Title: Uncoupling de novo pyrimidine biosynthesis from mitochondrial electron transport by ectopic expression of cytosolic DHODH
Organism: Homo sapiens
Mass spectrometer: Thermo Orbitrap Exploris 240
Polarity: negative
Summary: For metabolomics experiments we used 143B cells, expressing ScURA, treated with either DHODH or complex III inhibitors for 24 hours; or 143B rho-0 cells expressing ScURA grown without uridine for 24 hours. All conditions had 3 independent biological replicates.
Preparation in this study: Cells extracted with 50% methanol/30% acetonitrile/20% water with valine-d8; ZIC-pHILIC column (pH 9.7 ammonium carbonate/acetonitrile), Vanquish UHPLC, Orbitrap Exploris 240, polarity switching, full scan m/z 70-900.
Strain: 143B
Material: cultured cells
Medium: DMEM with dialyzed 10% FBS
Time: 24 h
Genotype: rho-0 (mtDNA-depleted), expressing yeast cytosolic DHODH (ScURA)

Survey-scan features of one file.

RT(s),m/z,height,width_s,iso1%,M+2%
450,174.957,7.3e5,18,-,-
450,385.146,5.7e5,8,-,-
450,666.122,3.1e5,8,-,-
450,343.007,2.2e5,6,-,-
451,130.087,1.2e6,4,-,-
451,402.164,7.0e5,9,-,-
451,457.167,4.4e5,13,-,-
451,145.058,3.7e5,7,-,-
451,496.109,3.4e5,6,-,-
451,329.087,2.9e5,10,-,-
451,243.039,2.2e5,11,-,-
451,171.066,1.8e5,16,-,-
451,115.076,1.4e5,11,-,-
452,481.164,6.7e5,8,-,-
452,61.000,5.7e5,11,-,-
452,528.204,1.6e5,8,-,-
453,60.995,9.5e5,6,-,-
453,184.961,2.6e5,21,-,-
453,108.013,1.4e5,11,-,-
453,60.986,6.3e5,4,-,-
453,226.862,5.8e5,35,-,-
453,830.153,5.5e5,8,-,-
453,145.065,5.0e5,9,-,-
453,662.603,4.0e5,6,-,-
453,265.021,2.6e5,7,-,-
453,347.050,2.6e5,6,-,-
453,103.999,2.0e5,25,-,-
453,475.147,1.9e5,6,-,-
454,356.149,6.1e5,10,-,-
454,249.055,3.3e5,11,-,-
455,146.059,7.7e5,6,-,-
455,493.119,5.0e5,11,-,-
455,109.041,2.5e5,6,-,-
455,82.030,2.1e5,9,-,-
456,347.058,2.8e5,6,-,-
457,193.035,3.3e5,11,-,-
457,73.567,3.3e5,11,-,-
457,76.519,2.4e5,18,-,-
458,76.970,3.4e5,20,-,-
458,653.139,3.0e5,7,-,-
